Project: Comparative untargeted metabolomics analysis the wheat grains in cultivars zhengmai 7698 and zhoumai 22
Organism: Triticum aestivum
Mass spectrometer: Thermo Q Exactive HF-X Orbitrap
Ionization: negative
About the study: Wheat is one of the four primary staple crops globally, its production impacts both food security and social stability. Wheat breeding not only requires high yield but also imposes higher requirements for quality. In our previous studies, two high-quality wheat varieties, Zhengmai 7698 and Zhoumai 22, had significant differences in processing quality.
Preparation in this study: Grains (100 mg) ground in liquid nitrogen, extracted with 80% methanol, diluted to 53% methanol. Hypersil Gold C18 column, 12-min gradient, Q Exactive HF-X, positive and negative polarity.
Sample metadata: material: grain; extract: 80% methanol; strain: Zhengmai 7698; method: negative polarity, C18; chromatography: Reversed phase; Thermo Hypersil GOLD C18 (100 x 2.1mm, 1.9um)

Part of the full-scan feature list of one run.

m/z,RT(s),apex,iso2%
499.2328,349,2.5e6,-
138.0187,349,2.3e6,-
355.0829,349,2.2e6,-
123.0804,349,2.0e6,-
297.0365,349,1.3e6,-
509.0635,349,1.1e6,-
444.9953,349,1.0e6,-
248.9793,350,6.2e6,-
301.0108,350,4.8e6,-
190.9927,350,4.0e6,-
132.9897,350,2.8e6,-
193.0080,350,2.4e6,-
185.0024,350,2.4e6,-
259.0197,350,1.7e6,-
443.0918,350,1.4e6,-
275.1867,350,1.1e6,-
351.0082,351,7.1e6,-
214.9934,351,6.5e6,-
319.0015,351,6.4e6,-
220.9840,351,6.4e6,-
210.9988,351,5.5e6,-
333.0177,351,5.5e6,-
271.0009,351,4.6e6,-
152.9961,351,4.5e6,-
234.9997,351,4.5e6,-
201.1128,351,3.7e6,-
413.0248,351,3.4e6,-
861.2471,351,2.5e6,-
283.0202,351,2.4e6,-
260.9797,351,2.4e6,-
341.1094,351,2.3e6,-
329.0228,351,2.3e6,-
271.0502,351,2.1e6,-
169.0863,351,1.7e6,-
151.0004,351,1.3e6,-
575.3073,351,1.2e6,-
265.1056,351,4.2e6,-
345.0544,351,4.0e6,-
381.0178,351,3.9e6,-
411.2009,351,2.8e6,-
315.0274,351,2.7e6,-
413.0425,351,2.6e6,-
335.0335,351,2.5e6,-
347.0331,351,2.3e6,-
213.0140,351,2.1e6,-
765.3563,351,1.6e6,-
481.0311,351,1.6e6,-
471.0295,351,1.3e6,-
369.2285,351,1.2e6,-
221.6133,351,1.1e6,-
231.0048,352,5.8e6,-
205.0086,352,3.6e6,-
304.9856,352,3.3e6,-
319.0385,352,2.6e6,-
487.0231,352,1.1e6,-
239.0900,352,3.2e6,-
439.2920,352,2.0e6,-
455.0361,352,1.4e6,-
221.0034,353,3.1e6,-
253.1446,353,2.9e6,-
229.1080,353,1.9e6,-
224.9791,353,1.3e6,-
237.0350,353,1.3e6,-
353.0241,353,4.7e6,-
176.9968,353,3.8e6,-
164.9961,353,3.6e6,-
217.1443,353,2.2e6,-
289.1060,353,2.1e6,-
181.0073,353,1.7e6,-
201.0136,353,1.2e6,-
224.9956,354,7.1e6,-
283.0012,354,6.1e6,-
337.0294,354,6.0e6,-
245.0032,354,5.5e6,-
267.1240,354,4.0e6,-
373.1871,354,3.8e6,-
379.2128,354,2.5e6,-
223.1338,354,2.1e6,-
183.0038,354,2.0e6,-
237.0149,354,1.8e6,-
769.3878,354,1.6e6,-
379.0395,354,1.6e6,-
161.0015,354,1.5e6,-
272.9803,354,1.4e6,-
143.0704,354,1.3e6,-
187.0179,354,1.2e6,-
537.3292,355,5.1e6,-
219.0045,355,4.0e6,-
173.1176,355,3.7e6,-
241.1080,355,3.3e6,-
269.1396,355,2.4e6,-
539.3448,355,1.4e6,-
357.0982,355,1.3e6,-
196.9838,355,6.2e6,-
212.9986,355,5.0e6,-
341.1027,355,4.9e6,-
379.1614,355,2.1e6,-
211.0183,355,1.9e6,-
320.9816,355,1.5e6,-
203.0127,355,1.4e6,-
273.1710,355,1.4e6,-
263.0905,355,1.4e6,-
331.2493,355,1.1e6,-
387.2392,356,7.0e6,-
607.3347,356,5.2e6,-
367.0021,356,4.6e6,-
277.0102,356,3.9e6,-
525.1978,356,3.5e6,-
277.1082,356,3.4e6,-
683.3869,356,2.7e6,-
675.3221,356,2.6e6,-
399.1087,356,2.4e6,-
457.2429,356,2.3e6,-
465.0384,356,1.5e6,-
439.0414,356,1.2e6,-
166.9920,356,4.3e6,-
155.1069,356,2.0e6,-
631.3321,356,1.8e6,-
381.2287,356,1.7e6,-
433.2451,356,1.6e6,-
146.9377,356,1.3e6,-
267.0062,357,4.7e6,-
265.0104,357,3.8e6,-
199.0972,357,3.3e6,-
221.0792,357,2.9e6,-
217.0087,357,2.2e6,-
465.2709,357,1.8e6,-
378.9851,357,1.6e6,-
225.0150,357,1.3e6,-
409.1850,357,1.2e6,-
242.9864,358,7.7e6,-
236.9954,358,7.7e6,-
419.2656,358,7.5e6,-
567.3393,358,7.3e6,-
279.0064,358,6.4e6,-
365.0238,358,4.3e6,-
399.0082,358,4.2e6,-
263.0116,358,3.5e6,-
190.9280,358,3.3e6,-
243.0055,358,3.1e6,-
285.0165,358,3.0e6,-
140.9948,358,2.9e6,-
445.0314,358,2.8e6,-
249.0153,358,2.6e6,-
286.9768,358,2.5e6,-
354.9833,358,2.3e6,-
295.0194,358,2.1e6,-
773.3588,358,2.0e6,-
344.9810,358,1.5e6,-
367.0395,358,1.5e6,-
455.2272,358,1.4e6,-
227.1287,358,1.2e6,-
216.9889,358,6.7e6,-
208.9839,358,5.1e6,-
217.0504,358,2.2e6,-
427.0407,358,1.8e6,-
351.0448,358,1.8e6,-
749.3612,359,7.3e6,-
707.3869,359,6.0e6,-
232.9842,359,5.4e6,-
317.0226,359,2.8e6,-
463.2189,359,2.6e6,-
363.1453,359,1.8e6,-
301.2023,359,1.8e6,-
417.2500,359,1.7e6,-
459.0473,359,1.5e6,-
515.2863,359,1.5e6,-
519.0103,359,1.3e6,-
399.0455,359,1.1e6,-
751.3769,359,7.6e6,-
307.0014,359,6.9e6,-
705.3714,359,6.8e6,-
387.0266,359,6.4e6,-
383.0145,359,6.1e6,-
431.0150,359,4.0e6,-
565.3235,359,3.4e6,-
384.9928,359,3.0e6,-
213.1129,359,2.9e6,-
385.0304,359,2.8e6,-
531.2815,359,2.7e6,-
151.1120,359,2.6e6,-
417.0367,359,2.3e6,-
174.9976,359,2.1e6,-
267.0260,359,1.4e6,-
729.3685,359,1.4e6,-
509.0073,359,1.4e6,-
727.3519,359,1.4e6,-
269.0022,360,5.8e6,-
222.9994,360,5.4e6,-
260.9964,360,4.9e6,-
303.0071,360,4.8e6,-
341.1972,360,4.6e6,-
369.0357,360,3.9e6,-
587.3058,360,3.5e6,-
401.0417,360,2.5e6,-
213.0741,360,2.2e6,-
527.0349,360,1.9e6,-
483.0277,360,1.6e6,-
454.9974,360,1.3e6,-
291.0261,360,1.3e6,-
222.9823,360,1.2e6,-
368.9987,361,5.9e6,-
206.9879,361,5.5e6,-
416.9990,361,3.5e6,-
605.3186,361,3.4e6,-
251.0111,361,3.0e6,-
297.0166,361,2.7e6,-
223.0281,361,2.5e6,-
585.2905,361,1.8e6,-
489.0373,361,1.6e6,-
505.0330,361,1.5e6,-
583.3110,361,1.4e6,-
279.0260,361,1.4e6,-
400.9877,361,1.3e6,-
487.0042,361,1.3e6,-
281.1760,361,2.8e6,-
303.2179,361,2.4e6,-
251.0925,361,2.3e6,-
254.9863,362,6.1e6,-
255.0059,362,3.9e6,-
236.0959,362,2.1e6,-
413.2169,362,1.9e6,-
299.0925,362,1.8e6,-
322.9778,362,1.5e6,-
345.2285,362,8.0e6,-
201.1128,362,7.3e6,-
262.9946,362,6.2e6,-
272.9969,362,5.2e6,-
615.3370,362,2.0e6,-
369.0978,362,1.4e6,-
294.9822,363,4.4e6,-
487.3281,363,4.3e6,-
591.3394,363,4.2e6,-
397.0303,363,3.5e6,-
495.0282,363,2.5e6,-
341.1096,363,2.4e6,-
437.1821,363,2.1e6,-
523.0221,363,1.7e6,-
271.1089,363,1.7e6,-
245.0218,363,1.6e6,-
446.9908,363,1.5e6,-
411.0459,363,1.5e6,-
491.0543,363,1.3e6,-
557.0266,363,1.2e6,-
248.9955,363,7.3e6,-
329.0671,363,7.0e6,-
545.3338,363,6.8e6,-
329.1010,363,5.9e6,-
295.0009,363,4.8e6,-
311.0129,363,3.5e6,-
429.0368,363,2.8e6,-
269.0217,363,2.3e6,-
659.3273,363,2.2e6,-
238.9942,364,4.5e6,-
317.1033,364,3.6e6,-
347.0136,364,3.6e6,-
463.0219,364,3.3e6,-
439.2319,364,3.2e6,-
261.0157,364,2.7e6,-
325.1084,364,2.4e6,-
185.1178,364,2.2e6,-
485.3123,364,1.9e6,-
397.0884,364,1.8e6,-
439.0411,364,1.4e6,-
193.0502,364,1.3e6,-
326.9887,365,5.1e6,-
284.9813,365,2.1e6,-
349.0290,365,2.1e6,-
735.3819,365,1.7e6,-
339.1814,366,8.0e6,-
505.3390,366,7.5e6,-
551.3444,366,6.4e6,-
252.9904,366,5.4e6,-
299.0564,366,4.7e6,-
733.3664,366,3.7e6,-
689.3764,366,3.6e6,-
343.0194,366,3.2e6,-
559.3129,366,2.9e6,-
159.1019,366,2.2e6,-
486.2714,366,2.1e6,-
461.0434,366,1.9e6,-
323.1500,366,1.5e6,-
426.9830,366,1.4e6,-
358.9950,366,7.2e6,-
401.0050,366,6.1e6,-
415.0210,366,4.8e6,-
419.0329,366,4.5e6,-
315.0075,366,4.2e6,-
339.0872,366,4.1e6,-
367.0200,366,3.6e6,-
549.3285,366,3.1e6,-
228.1604,366,2.7e6,-
383.0778,366,2.3e6,-
175.1122,366,2.1e6,-
307.1916,366,1.7e6,-
691.3914,366,1.7e6,-
509.0443,366,1.5e6,-
541.0121,366,1.5e6,-
393.1900,367,4.0e6,-
369.2285,367,2.8e6,-
309.0164,367,2.8e6,-
409.0301,367,2.2e6,-
239.0904,367,2.0e6,-
473.0436,367,1.4e6,-
378.9837,367,1.4e6,-
151.0392,367,1.3e6,-
327.1811,367,1.3e6,-
371.0146,368,5.9e6,-
171.1020,368,5.7e6,-
329.0037,368,5.6e6,-
437.0234,368,5.5e6,-
395.0140,368,3.7e6,-
293.0039,368,3.6e6,-
361.1297,368,2.3e6,-
507.0279,368,2.1e6,-
433.0475,368,2.0e6,-
383.0510,368,1.5e6,-
443.0529,368,1.2e6,-
405.0171,368,7.4e6,-
240.9902,368,5.3e6,-
323.1866,368,5.0e6,-
447.0275,368,4.2e6,-
213.1129,368,4.2e6,-
403.0208,368,4.1e6,-
418.9958,368,3.8e6,-
235.0950,368,2.6e6,-
391.1741,368,2.2e6,-
169.1227,368,1.8e6,-
351.0259,368,1.6e6,-
505.0309,368,1.4e6,-
324.9921,369,5.4e6,-
365.0045,369,4.0e6,-
305.1760,369,2.4e6,-
401.2547,369,1.6e6,-
265.1444,369,1.5e6,-
277.1059,369,2.2e6,-
320.9979,370,6.5e6,-
397.0931,370,5.3e6,-
209.1180,370,5.0e6,-
647.3658,370,4.0e6,-
441.0365,370,1.9e6,-
445.0114,371,3.3e6,-
436.9865,371,1.7e6,-
361.0291,371,1.7e6,-
273.2073,371,1.4e6,-
312.9733,371,7.1e6,-
281.0026,371,7.0e6,-
246.9812,371,6.5e6,-
278.9875,371,5.4e6,-
317.0045,371,5.0e6,-
465.0179,371,4.8e6,-
331.0012,371,4.7e6,-
421.0115,371,4.7e6,-
292.9857,371,4.2e6,-
290.9877,371,3.7e6,-
258.9814,371,3.4e6,-
348.9922,371,3.2e6,-
270.9815,371,3.0e6,-
431.0328,371,2.4e6,-
306.9824,371,2.2e6,-
327.0255,371,1.9e6,-
381.0353,371,1.9e6,-
325.0288,371,1.7e6,-
413.0422,371,1.5e6,-
394.8909,371,1.4e6,-
359.0328,371,1.4e6,-
211.1336,372,7.6e6,-
300.9918,372,6.9e6,-
391.0015,372,6.7e6,-
284.9970,372,6.3e6,-
266.9865,372,5.9e6,-
389.0052,372,5.6e6,-
286.9944,372,5.5e6,-
361.0104,372,4.7e6,-
288.9915,372,4.2e6,-
313.0102,372,3.9e6,-
335.0136,372,3.8e6,-
279.1214,372,3.7e6,-
310.9949,372,3.7e6,-
357.0162,372,3.5e6,-
449.0057,372,3.3e6,-
379.0202,372,3.1e6,-
377.0232,372,2.6e6,-
513.0186,372,2.4e6,-
375.0266,372,2.2e6,-
281.0219,372,1.9e6,-
347.1090,372,1.8e6,-
289.0276,372,1.3e6,-
433.0115,372,6.0e6,-
377.2912,372,5.6e6,-
287.0124,372,5.2e6,-
229.0091,372,4.8e6,-
332.9982,372,4.7e6,-
316.9860,372,4.3e6,-
483.0086,372,4.2e6,-
327.0072,372,4.1e6,-
413.0049,372,3.9e6,-
359.0139,372,3.4e6,-
341.0220,372,2.6e6,-
342.9829,372,2.5e6,-
